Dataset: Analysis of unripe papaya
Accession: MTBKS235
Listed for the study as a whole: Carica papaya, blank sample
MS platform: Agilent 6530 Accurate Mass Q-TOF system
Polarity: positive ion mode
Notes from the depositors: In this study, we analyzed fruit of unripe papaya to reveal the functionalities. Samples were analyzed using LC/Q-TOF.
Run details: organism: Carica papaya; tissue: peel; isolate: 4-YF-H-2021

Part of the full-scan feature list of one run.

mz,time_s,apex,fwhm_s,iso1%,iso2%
60.045,114,4.4e3,5,-,-
84.044,114,1.1e4,6,-,-
250.093,114,8.6e3,7,-,-
218.066,114,6.0e3,6,-,-
122.056,114,3.8e3,5,-,-
295.113,114,6.2e5,7,13,-
147.076,114,2.0e5,6,-,-
643.138,114,6.1e3,5,-,-
277.102,115,1.3e5,7,14,3
130.049,115,1.3e5,6,-,-
104.107,115,5.0e5,6,6,1
259.092,115,8.9e4,7,12,-
211.070,115,1.5e4,6,-,-
241.080,115,3.9e3,7,-,-
131.052,115,7.9e3,6,-,-
74.058,115,3.8e3,4,-,-
60.081,115,3.3e3,6,-,-
242.065,115,3.1e3,1,-,-
120.065,116,2.1e4,6,-,-
309.129,117,2.1e5,8,-,-
252.107,117,1.3e4,8,-,-
310.128,117,3.3e4,8,20,3
234.096,117,1.0e4,7,-,-
102.055,117,9.3e3,6,-,-
292.114,117,4.7e3,4,-,-
291.118,117,2.0e4,8,-,-
273.107,117,1.2e4,8,-,-
264.107,117,5.8e3,7,-,-
104.070,118,9.6e4,5,7,-
86.060,118,9.0e3,5,-,-
148.061,119,4.0e4,4,-,-
475.176,119,1.6e4,5,-,-
268.124,119,1.4e4,4,-,-
282.117,119,1.6e4,7,13,-
203.149,119,5.6e3,5,-,-
298.063,119,7.3e3,5,26,-
414.045,119,5.9e3,7,-,-
415.052,119,4.9e3,7,28,-
280.995,119,4.0e3,10,-,-
280.052,119,3.8e3,3,-,-
266.123,119,5.4e5,6,12,-
248.112,119,8.9e4,6,11,-
476.167,119,9.0e3,5,-,-
292.109,119,4.8e3,3,-,-
174.968,119,3.3e3,8,-,-
267.252,119,3.3e3,3,-,-
230.102,120,5.4e3,6,-,-
311.127,120,5.2e3,3,-,-
385.091,120,4.8e3,7,-,-
446.186,120,5.1e3,5,23,-
69.034,120,4.0e3,7,-,-
276.000,120,3.3e3,8,-,-
289.063,120,1.3e4,2,-,-
98.984,120,1.2e4,19,-,-
204.086,120,6.4e3,6,-,-
199.025,120,5.6e3,7,17,-
118.086,120,4.5e3,6,-,-
289.558,120,3.6e3,6,19,-
490.175,120,3.8e3,4,26,-
122.054,120,3.2e3,12,-,-
129.065,121,4.4e3,5,-,-
216.979,121,4.3e3,9,-,-
190.019,121,3.2e3,7,-,-
127.039,121,1.8e4,7,11,-
85.029,121,9.3e3,6,-,-
180.085,121,8.2e3,6,-,-
97.028,121,6.5e3,7,-,-
198.096,121,5.5e3,7,-,-
145.049,121,1.4e4,7,-,-
234.989,121,4.9e3,8,-,-
99.043,121,3.6e3,7,-,-
290.069,121,3.3e3,3,-,-
325.112,122,1.3e4,6,-,-
113.964,122,7.0e3,12,-,-
163.060,122,6.9e3,6,-,-
541.143,122,5.4e3,4,46,-
343.123,122,5.0e3,5,19,-
236.112,122,5.8e3,6,-,-
365.105,122,3.6e3,5,-,-
177.062,122,3.3e3,5,-,-
360.149,122,3.3e4,6,18,-
370.084,122,7.6e3,5,-,-
160.096,122,6.9e3,5,-,-
186.969,122,4.3e3,8,-,-
381.079,122,4.2e3,6,-,-
495.019,122,3.9e3,7,22,-
138.055,123,1.6e5,5,9,-
116.071,124,9.4e4,5,7,-
134.078,126,4.5e3,5,-,-
278.122,126,5.8e3,8,-,-
175.107,127,3.5e5,6,9,1
70.066,127,1.3e4,7,-,-
205.083,127,5.3e3,5,-,-
129.102,127,4.2e3,6,-,-
349.207,127,5.2e3,4,20,-
134.080,127,4.4e3,4,-,-
112.076,127,1.6e4,6,11,-
296.134,128,3.7e3,1,-,-
337.160,128,9.1e4,9,15,-
131.118,128,2.4e4,5,-,-
293.170,128,1.8e4,9,17,-
114.091,128,5.7e3,6,-,-
319.149,129,1.2e4,9,19,-
253.118,129,4.0e3,8,-,-
122.964,132,6.9e3,23,-,-
193.929,132,4.2e3,18,-,-
140.953,133,4.2e3,23,-,-
109.032,134,3.6e3,4,-,-
150.078,134,3.5e3,5,-,-
174.076,135,9.9e3,6,-,-
81.938,136,4.3e3,22,-,-
381.115,137,3.3e3,7,-,-
922.010,137,1.4e5,21,19,-
121.051,137,3.3e4,21,-,-
182.982,138,3.3e3,23,-,-
249.071,139,8.4e3,5,-,-
924.014,139,4.6e3,21,-,-
281.142,140,6.3e3,9,21,-
262.128,141,1.7e4,10,-,-
216.122,141,3.3e3,8,-,-
280.139,141,4.9e4,10,-,-
158.000,143,4.0e3,17,-,-
126.969,143,3.3e3,6,-,-
172.976,143,6.5e3,6,16,-
72.081,144,1.8e4,5,7,-
128.952,144,5.3e3,45,-,-
118.086,144,6.8e4,6,-,-
119.089,145,4.5e3,6,-,-
113.964,147,7.9e3,12,-,-
277.971,148,4.3e3,6,-,-
229.974,148,1.9e4,9,-,-
321.961,148,1.0e4,8,-,-
322.968,148,7.4e3,6,-,-
72.938,149,4.5e3,68,-,-
157.966,157,3.2e3,37,-,-
922.010,157,1.4e5,21,-,-
121.051,159,3.0e4,21,-,-
923.012,159,2.7e4,21,-,-
96.961,159,3.7e3,50,-,-
141.958,160,2.4e4,676,-,-
175.976,160,4.3e3,118,-,-
158.966,161,1.7e4,567,9,-
182.982,161,3.4e3,30,-,-
130.967,161,3.5e3,117,-,-
97.969,161,7.2e3,672,-,-
924.013,162,4.5e3,21,-,-
206.065,162,1.4e4,6,11,-
308.090,163,4.1e3,7,-,-
256.128,164,6.0e3,6,-,-
123.055,164,1.0e4,4,12,-
274.092,165,3.4e4,6,14,3
307.083,165,7.6e3,8,-,-
238.070,166,4.2e3,6,-,-
256.081,166,4.0e3,6,-,-
158.000,166,3.8e3,49,-,-
388.110,171,3.4e3,7,38,-
923.012,171,2.7e4,21,-,-
226.143,173,4.6e4,4,15,-
314.092,174,6.6e3,4,-,-
130.050,175,4.4e4,3,9,-
268.104,175,6.1e3,4,-,-
183.083,175,4.2e3,4,-,-
326.123,175,3.5e3,4,-,-
294.154,175,4.4e4,7,14,-
344.133,175,1.3e4,4,-,-
276.144,175,1.3e4,6,-,-
182.081,175,3.9e4,4,-,-
202.143,175,2.1e4,4,13,-
136.075,175,8.3e3,4,-,-
165.054,175,7.8e3,3,-,-
176.091,176,6.4e3,4,-,-
232.980,178,3.2e3,15,-,-
922.010,181,1.3e5,21,-,-
121.051,181,3.1e4,21,7,-
86.097,183,1.6e4,5,-,-
132.102,184,8.0e4,5,8,-
228.159,196,1.6e4,7,17,-
924.014,201,4.5e3,21,-,-
86.097,202,1.1e4,6,8,-
922.010,203,1.4e5,21,19,-
132.102,203,5.9e4,6,8,-
121.051,203,3.4e4,21,7,-
232.979,204,3.2e3,23,-,-
228.159,217,3.1e3,9,-,-
184.060,217,4.7e3,6,-,-
121.051,224,3.1e4,21,-,-
922.010,224,1.3e5,21,20,4
158.000,229,4.0e3,293,-,-
922.010,245,1.4e5,21,-,-
923.012,246,2.7e4,21,-,-
121.051,246,3.2e4,21,-,-
270.133,257,7.2e3,10,21,-
922.010,266,1.4e5,21,21,-
121.051,266,3.2e4,21,-,-
924.014,268,4.7e3,21,-,-
924.014,270,4.6e3,21,-,-
175.976,283,3.8e3,199,-,-
922.010,290,1.4e5,21,20,-
121.051,290,3.3e4,21,-,-
130.966,291,3.2e3,103,-,-
923.012,308,2.7e4,21,-,-
924.014,310,4.5e3,21,-,-
922.010,312,1.4e5,21,-,-
121.051,312,3.2e4,21,-,-
924.014,332,4.9e3,21,-,-
922.010,333,1.5e5,21,20,-
121.051,333,4.1e4,21,-,-
328.138,335,3.8e3,22,21,-
924.013,338,4.9e3,21,-,-
922.010,353,1.4e5,21,20,-
121.051,355,3.1e4,21,8,-
120.080,369,1.4e4,10,-,-
166.086,370,3.5e4,10,12,-
922.010,377,1.4e5,21,19,3
121.051,377,3.3e4,21,-,-
232.979,386,3.5e3,136,-,-
272.185,392,7.8e3,15,18,-
924.014,395,4.8e3,21,-,-
922.010,399,1.5e5,21,19,-
121.051,399,3.3e4,21,-,-
924.014,401,4.7e3,21,-,-
922.010,421,1.4e5,21,20,-
121.051,421,3.2e4,21,8,-
922.010,443,1.4e5,21,21,3
121.051,443,3.2e4,21,-,-
923.012,463,2.8e4,21,-,-
922.010,464,1.5e5,21,-,-
121.051,464,3.7e4,21,-,-
923.012,483,2.8e4,21,18,-
922.010,486,1.5e5,21,-,-
121.051,486,3.5e4,21,-,-
175.976,486,3.3e3,52,-,-
923.012,488,2.8e4,21,-,-
922.010,508,1.4e5,21,-,-
121.051,508,3.2e4,21,-,-
924.014,522,5.0e3,21,-,-
922.010,530,1.5e5,21,19,-
121.051,530,3.4e4,21,7,-
175.976,536,3.4e3,77,-,-
130.966,549,3.4e3,97,-,-
923.012,550,3.1e4,21,16,-
922.010,552,1.5e5,21,-,-
121.051,552,3.5e4,21,8,-
182.983,553,3.2e3,122,-,-
158.000,554,3.2e3,71,-,-
121.051,572,3.4e4,21,8,-
922.010,573,1.5e5,21,21,-
924.014,574,5.0e3,21,-,-
923.012,576,2.9e4,21,-,-
924.014,594,4.7e3,21,-,-
121.051,595,3.4e4,21,-,-
922.010,595,1.5e5,21,-,-
922.010,617,1.5e5,21,20,3
121.051,617,3.4e4,21,-,-
182.983,619,3.3e3,32,-,-
175.976,620,3.4e3,105,-,-
924.013,622,5.5e3,21,12,-
922.010,639,1.6e5,21,20,-
121.051,639,3.4e4,21,8,-
924.013,642,4.7e3,21,-,-
121.051,659,3.3e4,21,-,-
922.010,661,1.6e5,21,20,-
182.983,662,3.6e3,102,-,-
923.012,663,3.1e4,21,-,-
924.014,664,4.8e3,21,17,-
922.010,681,1.7e5,21,-,-
121.051,681,3.8e4,21,-,-
232.980,684,4.8e3,152,-,-
924.014,703,4.7e3,21,-,-
922.010,705,1.5e5,21,19,-
121.051,705,3.2e4,21,-,-
168.047,714,2.7e4,24,-,-
312.089,714,4.3e3,22,19,-
330.100,715,8.7e3,21,-,-
314.105,715,1.1e4,30,-,-
152.052,715,5.2e3,26,-,-
924.013,724,4.9e3,21,18,-
922.010,726,1.6e5,21,20,-
121.051,726,3.4e4,21,8,-
924.013,744,4.5e3,21,-,-
232.980,744,5.6e3,119,17,-
922.010,748,1.4e5,21,19,-
121.051,748,3.6e4,21,-,-
176.930,753,3.9e3,145,-,-
924.014,763,4.9e3,21,-,-
922.010,769,1.4e5,21,-,-
121.051,769,3.3e4,21,8,-
923.012,770,2.7e4,21,-,-
149.044,771,1.0e4,36,-,-
133.067,771,3.3e3,18,-,-
922.010,772,1.3e5,21,20,-
249.995,773,3.3e3,43,-,-
924.014,781,4.7e3,21,-,-
121.051,790,3.2e4,21,-,-
923.012,802,2.6e4,21,-,-
370.233,803,9.7e3,15,23,-
924.013,813,4.0e3,21,-,-
922.010,814,1.3e5,21,-,-
121.051,814,3.2e4,21,-,-
923.012,816,2.4e4,21,-,-
924.014,832,4.4e3,21,-,-
121.051,833,3.1e4,21,-,-
922.010,836,1.2e5,21,-,-
922.010,840,1.2e5,21,20,-
384.249,847,7.8e3,8,-,-
121.051,858,3.3e4,21,-,-
924.013,864,4.4e3,21,-,-
128.951,868,3.1e3,111,-,-
434.237,871,4.9e3,8,25,-
298.096,872,1.1e4,5,16,-
922.010,880,1.2e5,21,20,-
121.051,880,3.1e4,21,-,-
580.295,881,7.7e3,6,35,-
923.012,882,2.2e4,21,-,-
205.097,884,1.3e4,5,16,-
188.070,884,8.1e3,5,-,-
924.014,892,4.2e3,21,-,-
418.243,894,2.9e5,7,22,-
256.190,894,1.4e4,6,18,-
922.010,902,1.1e5,21,-,-
121.051,902,3.1e4,21,-,-
924.014,908,3.7e3,21,-,-
385.233,913,4.7e3,6,25,-
580.295,916,7.7e3,5,35,-
412.280,920,5.0e3,5,29,-
922.010,922,1.1e5,21,-,-
121.051,924,3.1e4,21,-,-
923.012,924,2.1e4,21,-,-
400.123,925,5.0e3,4,22,-
922.010,926,1.0e5,21,-,-
121.051,944,3.0e4,21,-,-
504.243,944,2.2e4,10,26,7
923.012,946,2.1e4,21,20,-
272.186,948,4.5e3,6,24,-
666.296,950,2.5e4,5,38,10
140.953,955,3.2e3,166,-,-
504.243,957,1.6e4,6,31,10
223.153,960,5.2e3,5,-,-
420.258,960,5.1e3,4,24,-
114.091,960,3.2e3,28,-,-
924.014,966,3.5e3,21,-,-
922.010,968,1.0e5,21,22,-
121.051,968,3.5e4,21,-,-
504.244,970,1.6e5,5,26,6
238.180,975,8.0e3,6,20,-
256.191,975,4.0e5,6,15,2
246.178,976,4.2e3,7,-,-
922.010,989,1.0e5,21,20,-
121.051,989,3.5e4,21,-,-
372.201,994,4.4e3,5,24,-
158.001,1005,3.2e3,112,-,-
328.212,1005,2.5e4,7,-,-
328.714,1006,9.4e3,8,27,-
460.253,1010,5.0e3,4,34,-
924.014,1010,3.7e3,21,-,-
922.010,1011,9.9e4,21,20,-
121.051,1011,3.8e4,21,-,-
922.010,1031,1.0e5,21,-,-
924.014,1031,3.3e3,21,-,-
759.223,1033,6.3e3,4,-,-
612.164,1033,5.1e3,5,-,-
465.102,1033,4.1e3,4,-,-
121.051,1033,4.0e4,21,-,-
923.012,1033,1.9e4,21,-,-
303.049,1034,1.2e4,5,20,-
757.218,1034,6.1e4,4,34,-
611.160,1034,1.6e4,4,-,-
531.342,1037,7.4e3,5,-,-
266.175,1037,1.4e4,5,37,-
237.169,1038,4.3e3,13,-,-
371.212,1039,5.3e3,6,41,-
246.178,1040,1.0e4,9,-,-
246.679,1041,4.0e3,8,-,-
491.347,1041,5.2e3,9,-,-
258.206,1046,5.9e3,4,26,-
313.140,1048,4.1e3,4,-,-
924.014,1051,3.4e3,21,-,-
922.010,1053,9.4e4,21,19,-
121.051,1053,3.4e4,21,-,-
237.171,1056,6.2e3,9,26,-
163.039,1056,4.3e3,5,-,-
247.687,1058,1.1e4,6,17,-
247.186,1059,2.7e4,8,-,-
256.190,1064,3.9e3,8,-,-
236.164,1064,3.2e3,5,-,-
475.353,1064,3.5e5,8,30,6
407.290,1064,5.3e3,7,-,-
238.180,1065,1.2e6,7,30,-
220.169,1065,1.1e4,6,18,-
229.174,1065,3.5e3,7,39,-
239.685,1066,8.3e3,7,-,-
922.010,1077,9.2e4,21,18,-
121.051,1077,3.3e4,21,-,-
122.054,1079,3.2e3,21,-,-
252.159,1080,8.0e3,5,22,-
924.014,1083,3.2e3,21,-,-
923.012,1098,1.9e4,21,-,-
374.144,1099,2.4e4,4,17,5
379.100,1099,3.6e3,4,-,-
922.010,1099,8.6e4,21,-,-
